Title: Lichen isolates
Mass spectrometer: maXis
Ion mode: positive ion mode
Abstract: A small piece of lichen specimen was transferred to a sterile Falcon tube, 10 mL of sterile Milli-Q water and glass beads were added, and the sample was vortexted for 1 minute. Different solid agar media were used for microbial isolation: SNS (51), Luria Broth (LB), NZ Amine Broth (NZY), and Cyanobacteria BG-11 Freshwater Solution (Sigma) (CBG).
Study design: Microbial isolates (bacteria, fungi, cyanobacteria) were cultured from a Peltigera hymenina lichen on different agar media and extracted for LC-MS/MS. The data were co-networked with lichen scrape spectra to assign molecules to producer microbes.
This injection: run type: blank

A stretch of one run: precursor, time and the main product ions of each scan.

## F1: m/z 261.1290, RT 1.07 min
261.1320   1.000
162.0110   0.170
195.9562   0.103
226.1199   0.102
190.9403   0.094
142.9856   0.090
172.9503   0.085
231.9422   0.082
146.0963   0.079
158.0520   0.078
161.0083   0.078
179.0975   0.078
192.9013   0.078
199.0667   0.078
216.0790   0.078
147.0867   0.076
246.2232   0.075
143.9933   0.070
223.1518   0.070
223.0210   0.069
235.0565   0.069
237.0442   0.069
238.0595   0.069
133.0956   0.067
55.9133   0.066
178.9932   0.066
181.0686   0.066
252.0475   0.066
119.0835   0.064
175.0059   0.064
226.8777   0.064
177.9460   0.063
220.0239   0.063
239.2248   0.063
101.9535   0.061
136.9229   0.060

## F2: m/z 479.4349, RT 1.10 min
479.4359   1.000
461.4205   0.407
462.4288   0.285
321.3314   0.230
463.4326   0.190
357.4427   0.126
362.9804   0.124
400.3716   0.122
129.0579   0.120
256.1686   0.120
149.9658   0.112
363.1131   0.112
368.2321   0.112
361.9686   0.110
421.3620   0.108
341.2319   0.106
417.1832   0.106
125.1065   0.104
438.0319   0.102
213.9803   0.100
196.0146   0.098
378.7288   0.098
437.3032   0.098
158.0368   0.096
225.1382   0.096
403.3560   0.096
335.2654   0.094
441.4334   0.094
93.0662   0.092
309.2001   0.092
438.1360   0.092
124.9976   0.090
225.0077   0.090
387.3490   0.090
460.3363   0.090
195.0905   0.088

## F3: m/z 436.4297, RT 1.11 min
357.3536   1.000
358.3549   0.263
421.3634   0.211
339.3417   0.201
315.3100   0.170
436.4264   0.162
375.3615   0.121
301.2953   0.092
383.3159   0.092
319.0948   0.091
319.2960   0.085
359.3536   0.085
415.4071   0.080
110.0628   0.077
340.3505   0.077
361.1938   0.076
403.1041   0.074
169.1523   0.070
369.9297   0.070
297.2882   0.066
392.2095   0.066
99.0598   0.065
207.8956   0.065
197.1726   0.064
413.1601   0.064
149.0179   0.062
284.2811   0.061
138.0359   0.060
342.1185   0.060
218.7876   0.059
434.3156   0.059
97.0479   0.058
404.1837   0.058
413.4154   0.058
430.7764   0.058
321.3243   0.056

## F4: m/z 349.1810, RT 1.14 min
349.1844   1.000
347.6668   0.162
347.2216   0.112
300.9268   0.088
236.1042   0.077
309.1407   0.074
347.0918   0.074
207.1359   0.073
275.7609   0.073
194.8905   0.071
312.2209   0.070
331.2688   0.070
189.7950   0.068
247.1015   0.067
297.2473   0.067
330.2299   0.067
330.7003   0.067
207.0300   0.065
252.1232   0.065
346.0840   0.065
346.2432   0.064
347.1720   0.064
222.9020   0.062
175.0716   0.061
212.1357   0.059
303.0921   0.059
198.9318   0.058
285.2475   0.056
211.1483   0.055
122.0556   0.053
250.1771   0.053
299.3063   0.053
347.1215   0.053

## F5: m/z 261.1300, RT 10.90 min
261.1318   1.000
209.8864   0.063
188.0006   0.060
194.9851   0.059
259.1148   0.056
172.9817   0.052
158.9390   0.049
80.9773   0.047
112.9274   0.047
258.7460   0.046
109.0463   0.045
222.9794   0.045
192.9449   0.043
245.8736   0.043
202.8899   0.042
210.8911   0.040
219.9523   0.039
190.8578   0.029

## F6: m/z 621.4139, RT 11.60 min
621.4196   1.000
252.0980   0.115
133.0932   0.091
177.1133   0.089
235.7955   0.089
254.1309   0.078
239.1478   0.071
231.1365   0.065
522.3759   0.062
193.7751   0.060
595.3857   0.060
266.9613   0.058
458.8134   0.058
492.7620   0.058
538.5064   0.057
253.1387   0.055
476.7155   0.055
554.3572   0.055
312.9353   0.054
418.2981   0.054
206.7809   0.051
360.8602   0.051
158.0570   0.050
574.7242   0.050

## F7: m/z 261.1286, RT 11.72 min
261.1287   1.000
259.1698   0.078
217.0571   0.067
150.9668   0.065
228.9026   0.064
217.8584   0.060
244.0199   0.060
218.9938   0.056
148.8419   0.053
259.0757   0.053
113.9597   0.048

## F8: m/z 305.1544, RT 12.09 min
305.1576   1.000
263.9040   0.155
249.1862   0.112
245.9044   0.082
265.1203   0.081
156.8929   0.066
163.9076   0.066
294.1564   0.061
237.1388   0.058
163.0729   0.057
131.9726   0.053
290.9123   0.052
118.8402   0.051
207.1300   0.051
108.9215   0.048
145.0970   0.048
91.0401   0.047
300.8817   0.047
255.8914   0.046

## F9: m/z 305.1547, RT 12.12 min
305.1568   1.000
263.1321   0.130
298.9655   0.084
216.9253   0.077
214.0096   0.074
126.9389   0.071
147.1881   0.071
143.9606   0.065
295.9174   0.065
281.1312   0.062
242.8679   0.060
212.2401   0.058
184.8943   0.054
276.9023   0.054
159.1147   0.051
247.8592   0.051
280.9176   0.051
263.9036   0.048

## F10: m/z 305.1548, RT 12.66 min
305.1569   1.000
245.0815   0.134
255.0615   0.090
119.9844   0.082
241.1342   0.082
216.9020   0.077
247.0985   0.076
265.8598   0.076
253.9216   0.074
260.8795   0.072
149.0242   0.071
265.1564   0.066
273.0443   0.066
303.1306   0.065
265.8958   0.063
275.1565   0.063
245.1127   0.061
302.1401   0.061
103.8879   0.060
245.1563   0.060
237.9122   0.058
271.2122   0.057
303.2088   0.047

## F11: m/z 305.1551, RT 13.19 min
305.1562   1.000
303.1385   0.293
248.8820   0.123
263.0508   0.094
158.9768   0.090
176.8751   0.085
144.9344   0.081
220.9187   0.080
249.1050   0.076
280.8663   0.076
155.0464   0.074
245.0069   0.074
276.8993   0.074
132.0507   0.072
267.8305   0.072
270.2234   0.072
292.0002   0.072
250.9051   0.070
151.9566   0.069
281.9196   0.067
303.2206   0.067
190.0092   0.065
288.7849   0.063

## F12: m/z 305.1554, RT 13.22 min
305.1587   1.000
303.1407   0.165
303.1923   0.105
285.0896   0.067
247.8906   0.054
204.8593   0.053
298.2468   0.052
264.1299   0.047
291.1537   0.047
227.8908   0.046
299.0998   0.044
290.9059   0.042
245.0939   0.041
281.9094   0.041
220.8594   0.039

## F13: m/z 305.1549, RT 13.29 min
305.1577   1.000
243.1689   0.051
271.1761   0.050
115.9379   0.049
209.8806   0.048
197.8945   0.047
203.8663   0.047
260.9308   0.047
87.8609   0.042
283.9012   0.042
237.1452   0.038
238.9016   0.038
283.8744   0.038
193.9248   0.037
231.2515   0.037
239.8994   0.037
215.9151   0.036
249.7366   0.036
256.8733   0.036
262.1733   0.035
303.1454   0.035
245.8829   0.035
261.9993   0.035
258.9701   0.034
226.1677   0.033
244.8727   0.033
263.1991   0.033

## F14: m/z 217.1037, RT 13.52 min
217.1061   1.000
176.9731   0.117
212.0170   0.089
215.0975   0.076
202.1451   0.074
111.1158   0.073
179.0363   0.069

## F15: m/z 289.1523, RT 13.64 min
289.1542   1.000
233.0885   0.384
177.0247   0.170
210.9720   0.113
246.1295   0.113
120.9697   0.106
236.1104   0.106
257.0934   0.096
275.1168   0.096
251.1045   0.089
195.1518   0.087
195.8642   0.087
287.1297   0.079
189.0965   0.078
247.8781   0.078
130.0342   0.076
283.9146   0.076
234.1007   0.074
277.0912   0.074
117.9827   0.072
104.9923   0.070
287.2115   0.070
126.0502   0.068
136.8949   0.068
283.7033   0.066

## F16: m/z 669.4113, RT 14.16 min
669.4183   1.000
177.1055   0.086
159.1023   0.084
435.2088   0.077
302.1265   0.074
601.3407   0.074
614.4182   0.074
648.8496   0.068
309.2076   0.067
453.1740   0.064
612.6138   0.064
409.9832   0.061
214.9484   0.060
253.1454   0.060
470.8632   0.060
329.7820   0.058
282.2740   0.057
285.0697   0.057
442.8068   0.057
313.0166   0.055
625.7628   0.054
168.1084   0.052
614.6007   0.052
246.8203   0.051
570.2722   0.051
641.7612   0.051

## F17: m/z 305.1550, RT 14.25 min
305.1561   1.000
237.1055   0.081
201.0852   0.075
286.2772   0.075
245.8861   0.068
183.9321   0.065
240.0012   0.062
264.8947   0.059
284.0220   0.059
81.0256   0.058
265.8893   0.057
74.9367   0.055
178.9510   0.054
287.1602   0.052
280.8744   0.051
289.1197   0.051
175.8627   0.050
285.8766   0.050

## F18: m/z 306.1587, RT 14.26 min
306.1602   1.000
230.0818   0.299
251.2834   0.294
304.2993   0.283
193.1911   0.273
198.9544   0.241
228.8667   0.235
255.8631   0.235
185.8618   0.225
156.9779   0.214
283.9314   0.203
213.9369   0.193
219.9936   0.193
239.1540   0.193
289.1908   0.193
169.0723   0.187
172.8718   0.187

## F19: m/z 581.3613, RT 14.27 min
581.3654   1.000
293.2019   0.104
185.0812   0.068
565.0461   0.068
578.3182   0.065
57.9436   0.062
124.0849   0.060
230.1059   0.060
177.1144   0.059
557.3043   0.058
246.8983   0.055
239.1664   0.054
308.8960   0.054
517.9503   0.054
347.0401   0.053
489.7580   0.053
537.3157   0.053
221.1938   0.052
357.9550   0.052
364.7956   0.052
419.7202   0.052
579.4512   0.052
339.1545   0.050
410.1966   0.049
184.8971   0.048
448.8750   0.048
561.4608   0.048
259.1304   0.047
379.2057   0.047
518.0364   0.047
247.9722   0.046
456.2167   0.046
125.9363   0.044
287.1332   0.044
248.0850   0.043
511.1241   0.043

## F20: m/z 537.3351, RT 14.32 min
537.3402   1.000
183.0990   0.109
495.0135   0.096
254.1437   0.094
523.8464   0.094
534.3710   0.094
490.8289   0.093
435.1088   0.091
221.1316   0.089
239.1048   0.089
183.9105   0.084
389.0198   0.082
105.9981   0.080
230.1059   0.080
535.3751   0.080
489.3616   0.078
492.7356   0.078
135.0915   0.077
441.2791   0.077
447.2613   0.077
535.2307   0.075
243.1224   0.073
395.8606   0.073
449.7482   0.073
491.3493   0.073
529.8951   0.071
266.1328   0.069
432.2530   0.069
479.0695   0.069
499.3627   0.069
127.0354   0.068
199.0919   0.064
238.2469   0.064
375.8991   0.064
422.1089   0.064
487.8043   0.064

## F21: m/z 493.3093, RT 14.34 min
493.3108   1.000
195.0042   0.126
323.2043   0.106
355.0239   0.096
213.0936   0.095
287.1434   0.095
189.0556   0.090
489.7758   0.086
490.3177   0.083
142.0139   0.081
140.9746   0.078
251.1605   0.076
381.2045   0.076
414.7725   0.076
460.2729   0.076
214.9221   0.075
239.1602   0.075
400.1371   0.075
490.9613   0.075
483.2784   0.070
340.1119   0.068
490.8555   0.068
448.8877   0.066
443.6908   0.065
223.0894   0.063
471.1999   0.061
491.2987   0.061
446.8490   0.060
167.9819   0.058
299.2824   0.058
357.1572   0.058
410.8741   0.058
491.3640   0.041

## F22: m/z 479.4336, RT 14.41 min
479.4371   1.000
461.4251   0.589
462.4290   0.161
321.3283   0.158
423.3798   0.136
445.2852   0.095
225.1424   0.092
333.1154   0.084
455.3541   0.080
420.7238   0.078
477.4167   0.078
437.7782   0.077
477.2460   0.073
390.1080   0.072
125.1068   0.070
349.0749   0.070
441.1411   0.070
322.3282   0.069
387.8117   0.069
448.2257   0.069
436.9790   0.064
90.0309   0.062
409.9950   0.061
439.1243   0.059
276.9422   0.058
286.9882   0.058
477.2982   0.056
327.9301   0.055
421.3523   0.055
422.3546   0.055
424.3901   0.048

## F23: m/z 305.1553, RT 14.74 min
305.1567   1.000
149.0226   0.113
290.2343   0.107
239.1602   0.070
63.9075   0.065
221.1524   0.065
247.1611   0.063
281.9028   0.063
213.2476   0.056
243.2839   0.055
74.9677   0.051
281.8727   0.051
212.9367   0.050
280.8611   0.050
134.0618   0.048
280.8945   0.048
284.8109   0.048

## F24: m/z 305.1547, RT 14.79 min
305.1567   1.000
149.0258   0.151
263.9229   0.074
297.2473   0.067
237.8783   0.061
148.9998   0.059
296.7397   0.057
202.9806   0.056
210.9315   0.056
150.0293   0.053
230.0757   0.052
160.9906   0.051
195.8503   0.051
188.1453   0.048
197.9561   0.046
152.8976   0.044
172.8508   0.044
283.8878   0.044
303.2862   0.043
303.2094   0.035

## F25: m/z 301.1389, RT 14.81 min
301.1407   1.000
299.2606   0.121
224.0567   0.085
128.0718   0.082
250.9146   0.077
232.9893   0.073
109.1025   0.069
172.0069   0.069
204.1337   0.067
145.8127   0.064
192.8815   0.064
171.0033   0.060
142.0638   0.057
299.1036   0.057
299.1430   0.051

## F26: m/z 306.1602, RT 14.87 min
306.1621   1.000
149.0210   0.536
150.0269   0.389
244.9632   0.248
123.1157   0.190

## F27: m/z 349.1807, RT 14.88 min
349.1813   1.000
333.3080   0.104
263.1314   0.098
159.1148   0.088
284.8142   0.084
247.0673   0.083
275.1071   0.083
310.1987   0.081
164.1042   0.079
207.0226   0.079
184.8863   0.077
281.9061   0.075
291.2184   0.071
340.7877   0.069
347.3183   0.069
347.1757   0.053

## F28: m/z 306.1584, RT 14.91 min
306.1584   1.000
149.0277   0.882
141.1613   0.462
303.0922   0.395
148.9172   0.387
167.0390   0.378
304.2914   0.370
246.9545   0.353
228.8305   0.336
265.0670   0.328
304.2020   0.319
150.0268   0.311
206.9727   0.311
159.1348   0.303
291.0586   0.303
204.0510   0.294

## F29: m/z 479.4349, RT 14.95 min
479.4370   1.000
461.4288   0.558
225.1411   0.217
477.2548   0.191
321.3258   0.172
462.4265   0.164
125.1099   0.158
322.3336   0.142
464.4155   0.138
188.1044   0.114
439.3747   0.108
211.9938   0.107
313.1503   0.103
469.4560   0.103
419.1414   0.099
261.0306   0.097
308.8121   0.095
195.0991   0.089
396.8117   0.089
222.1451   0.087
477.4296   0.087
423.3911   0.085
291.9559   0.083
343.0952   0.081
179.1082   0.079
391.6940   0.079
406.3663   0.079
463.4252   0.079
147.0554   0.077
171.0188   0.077
424.3774   0.077
301.1412   0.073
369.0504   0.073
160.9932   0.071
277.9136   0.071
477.2200   0.069

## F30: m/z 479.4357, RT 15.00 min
479.4370   1.000
461.4276   0.754
462.4284   0.259
421.3661   0.131
381.3170   0.096
115.0566   0.091
225.1402   0.090
226.1507   0.085
469.7189   0.085
318.8072   0.081
459.9140   0.081
233.1896   0.078
423.3612   0.075
463.3993   0.075
178.1292   0.073
477.4111   0.073
125.1090   0.071
311.2616   0.070
141.1305   0.068
174.9400   0.068
384.3233   0.068
129.0737   0.066
373.9721   0.066
153.1118   0.063
240.8251   0.063
468.2146   0.063
321.3234   0.061
476.7503   0.061
185.9920   0.060
321.3568   0.060
168.0567   0.058
308.9904   0.058
396.1655   0.058
422.3594   0.058
184.8880   0.050

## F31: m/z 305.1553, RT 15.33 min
305.1572   1.000
149.0274   0.111
302.9735   0.065
248.9541   0.057
263.0377   0.047
167.0313   0.046
219.9936   0.044
273.8473   0.043
274.2394   0.042
172.0380   0.039
172.9424   0.039
260.7894   0.039
282.9061   0.039
241.0352   0.038
293.1472   0.038
95.0894   0.037
225.2528   0.037
256.8893   0.037
299.8920   0.036
162.9334   0.036
286.2872   0.036
259.1624   0.035
227.8170   0.034
122.9479   0.033
174.9084   0.033
263.9039   0.029

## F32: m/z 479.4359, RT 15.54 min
479.4397   1.000
461.4274   0.353
462.4295   0.207
421.3556   0.109
424.3908   0.102
477.4206   0.094
231.9539   0.079
95.0233   0.073
386.0493   0.070
373.3291   0.068
477.3080   0.067
347.2842   0.066
171.9020   0.064
441.8723   0.064
331.8918   0.063
422.3598   0.063
471.1817   0.060
337.2981   0.059
321.3228   0.058
408.2954   0.055
225.1418   0.054
423.3738   0.054
261.0719   0.052
451.1710   0.052
226.9493   0.051
274.3049   0.051
101.0650   0.050
129.9909   0.050
261.1169   0.050
311.2752   0.050
373.3560   0.050
374.3719   0.050
380.8307   0.050
459.4482   0.050
418.3220   0.049
463.4257   0.049

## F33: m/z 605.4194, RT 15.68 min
605.4234   1.000
312.9254   0.069
464.4506   0.066
473.1339   0.066
133.0867   0.065
576.7743   0.062
240.0973   0.061
128.9451   0.059
321.2469   0.059
391.2654   0.059
531.4551   0.058
200.9501   0.055
507.1281   0.055
507.3836   0.054
519.9735   0.054
351.2879   0.053
440.0057   0.053
524.7134   0.051
337.1239   0.050
375.0591   0.050
603.3253   0.050
603.3712   0.050
255.1255   0.049
261.1243   0.049
343.8114   0.049
398.8330   0.049
584.4476   0.049
194.9882   0.047
264.8069   0.047
329.2224   0.047
507.5137   0.047
561.1506   0.047
586.0751   0.047

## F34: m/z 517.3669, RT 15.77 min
517.3679   1.000
515.2360   0.264
144.0824   0.117
226.9525   0.105
389.2393   0.103
200.9738   0.101
497.3362   0.099
142.0161   0.097
251.0592   0.093
507.4001   0.091
245.1467   0.089
181.0658   0.087
269.0432   0.087
419.9032   0.087
181.9507   0.083
474.2285   0.081
380.9748   0.076
414.2654   0.076
422.2148   0.074
430.4420   0.074
404.9084   0.072
191.0886   0.070
341.7947   0.070
447.7072   0.070
469.8825   0.070
198.9724   0.068
515.3599   0.068

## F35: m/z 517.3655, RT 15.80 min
517.3682   1.000
515.2350   0.123
198.9752   0.062
319.0311   0.062
439.0199   0.050
514.3643   0.050
510.2378   0.044
290.9092   0.043
382.8186   0.040
266.9287   0.039
482.0843   0.039
489.0665   0.039
141.0194   0.038
143.0189   0.037
514.4636   0.037
453.0718   0.036
180.9614   0.034
301.1410   0.034
73.0687   0.034
178.1584   0.034
345.2440   0.034
174.0277   0.032

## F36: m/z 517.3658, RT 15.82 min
517.3696   1.000
515.2351   0.232
198.9734   0.178
394.2150   0.063
446.9798   0.061
457.1907   0.059
261.1528   0.055
512.0470   0.055
515.3536   0.055
221.1317   0.053
369.3869   0.053
491.3274   0.053
220.9541   0.052
265.9218   0.052
114.0873   0.050
243.0201   0.049
417.3219   0.049
341.2544   0.048
513.9539   0.048
252.7337   0.047
226.9573   0.043
235.1023   0.043
246.1389   0.043
308.8977   0.043
311.2161   0.043
449.1322   0.043
501.3975   0.043
190.9155   0.042
471.7011   0.042
515.8326   0.042
493.2041   0.041
515.2949   0.041
515.3934   0.041

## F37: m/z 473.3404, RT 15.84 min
473.3439   1.000
299.2570   0.285
300.2672   0.235
257.0747   0.067
315.1650   0.064
320.1810   0.064
100.0175   0.062
320.3876   0.059
175.1352   0.058
176.0028   0.058
307.1080   0.058
309.2148   0.058
341.0269   0.058
136.9976   0.054
243.2314   0.054
320.7582   0.054
330.2125   0.054
190.0395   0.053
343.3722   0.052
102.0421   0.050
271.9276   0.050
465.2142   0.050
243.9023   0.049
439.8176   0.049
286.0183   0.048
325.2581   0.048
341.1004   0.048
353.2190   0.048
298.8387   0.047
311.2481   0.044
463.6529   0.044

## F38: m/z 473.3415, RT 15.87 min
473.3440   1.000
299.2562   0.260
300.2574   0.095
125.0937   0.079
471.7710   0.073
209.0773   0.070
300.1856   0.070
153.0628   0.066
388.8164   0.066
379.2257   0.063
123.1203   0.062
456.0558   0.062
301.2659   0.060
333.8719   0.060
402.8935   0.060
345.3482   0.059
235.2247   0.057
178.8927   0.054
327.1670   0.054
394.1445   0.054
123.8856   0.051

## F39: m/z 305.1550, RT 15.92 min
305.1566   1.000
149.0227   0.114
44.9285   0.061
111.1219   0.061
282.8857   0.057
303.1426   0.057
172.0901   0.053
262.8213   0.051
66.0168   0.050
128.8634   0.050
182.1333   0.050
260.7474   0.049
302.9770   0.049
249.0450   0.046
184.0697   0.044
174.9846   0.043
137.0975   0.042
150.0243   0.042
217.1128   0.041
273.1164   0.041
294.0132   0.038
280.0775   0.037
303.1856   0.036

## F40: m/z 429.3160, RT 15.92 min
429.3186   1.000
226.9509   0.191
169.0152   0.073
426.2404   0.070
251.0434   0.063
292.2209   0.056
189.1676   0.052
334.8792   0.052
192.9171   0.049
301.1169   0.049
404.3439   0.049
191.1519   0.048
405.4934   0.048
223.1783   0.047
187.9759   0.042
189.9458   0.042
288.0949   0.042
177.9963   0.041
335.8560   0.041
